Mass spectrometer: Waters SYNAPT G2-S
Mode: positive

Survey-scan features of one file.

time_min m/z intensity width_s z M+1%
5.83 125.097 7.1e3 15 - -
5.83 249.110 5.9e3 15 - -
5.91 476.189 6.0e4 25 - -
5.91 311.146 8.5e3 24 - -
5.91 452.191 7.9e3 25 - -
5.91 267.121 6.9e3 17 - -
5.91 501.230 5.6e3 25 - -
5.91 498.171 4.5e3 29 - -
5.91 307.115 3.4e3 20 - -
5.97 298.201 1.6e4 17 - -
5.97 450.175 1.2e4 20 1 25
5.97 269.136 9.4e3 17 - -
5.97 365.192 5.7e3 20 - -
6.05 330.227 3.9e5 17 1 33
6.05 288.217 9.9e4 25 - -
6.05 372.237 1.5e4 12 - -
6.05 297.167 8.8e3 17 - -
6.05 356.243 7.9e3 17 - -
6.05 201.128 6.0e3 21 - -
6.05 492.225 6.0e3 17 - -
6.05 414.248 4.8e3 29 - -
6.05 488.247 4.0e3 12 - -
6.05 165.091 3.9e3 22 - -
6.05 219.138 3.9e3 58 - -
6.05 151.076 3.6e3 17 - -
6.05 247.132 3.5e3 17 - -
6.11 400.269 5.2e4 17 - -
6.11 435.198 3.2e4 17 1 21
6.11 411.162 1.2e4 58 1 24
6.11 201.164 1.2e4 17 - -
6.11 455.224 9.1e3 21 1 20
6.11 435.161 9.0e3 17 - -
6.11 478.170 7.7e3 25 - -
6.11 235.132 6.4e3 66 - -
6.11 219.174 5.8e3 24 - -
6.11 204.087 5.5e3 24 - -
6.11 427.157 5.3e3 17 - -
6.11 385.146 4.9e3 29 - -
6.19 310.201 4.1e6 16 1 18
6.19 565.261 1.5e5 25 - -
6.19 251.128 1.1e5 16 1 13
6.19 347.221 5.2e4 25 - -
6.19 308.185 3.7e4 12 - -
6.19 271.205 3.5e4 21 - -
6.19 486.172 3.2e4 29 1 25
6.19 563.245 2.9e4 25 - -
6.19 507.257 2.8e4 26 - -
6.19 402.284 2.8e4 16 - -
6.19 329.211 2.7e4 21 - -
6.19 349.237 2.1e4 34 - -
6.19 203.070 1.8e4 21 - -
6.19 253.195 1.7e4 21 - -
6.19 149.096 1.5e4 29 - -
6.19 131.086 1.2e4 16 - -
6.19 247.094 1.0e4 16 - -
6.19 455.188 9.8e3 41 1 20
6.19 161.096 7.1e3 16 - -
6.19 105.070 6.4e3 33 - -
6.19 189.090 5.9e3 24 - -
6.19 207.101 5.8e3 38 - -
6.19 159.117 4.4e3 67 - -
6.19 147.080 4.4e3 42 - -
6.19 107.086 3.8e3 62 - -
6.19 145.065 3.6e3 16 - -
6.25 300.217 5.4e6 12 1 20
6.25 263.125 1.9e4 24 - -
6.25 449.177 1.2e4 21 - -
6.25 291.119 9.1e3 21 - -
6.25 144.102 8.2e3 26 - -
6.25 291.033 6.8e3 33 - -
6.25 334.201 5.3e3 25 - -
6.25 233.154 4.5e3 17 - -
6.25 429.173 3.5e3 42 - -
6.31 330.227 8.7e4 21 - -
6.31 358.258 6.4e4 17 1 19
6.31 457.203 4.9e4 16 1 20
6.31 365.120 1.9e4 12 - -
6.31 297.167 1.1e4 16 - -
6.31 318.209 8.9e3 17 - -
6.31 223.169 8.9e3 16 1 17
6.31 409.146 8.7e3 21 - -
6.31 292.191 6.7e3 34 - -
6.31 592.319 5.7e3 41 - -
6.31 205.159 5.6e3 36 - -
6.31 281.173 5.0e3 29 - -
6.31 396.238 4.6e3 42 - -
6.31 187.148 4.2e3 58 - -
6.31 203.143 3.5e3 62 - -
6.39 288.159 1.0e5 29 1 15
6.39 201.055 4.1e4 17 - -
6.39 285.181 3.7e4 21 - -
6.39 493.167 2.9e4 13 - -
6.39 490.263 2.3e4 17 - -
6.39 121.102 1.7e4 29 - -
6.39 505.240 1.2e4 24 - -
6.39 273.109 9.4e3 33 - -
6.39 237.110 9.2e3 17 - -
6.39 133.102 6.9e3 55 - -
6.39 115.055 5.4e3 38 - -
6.39 167.107 4.3e3 26 - -
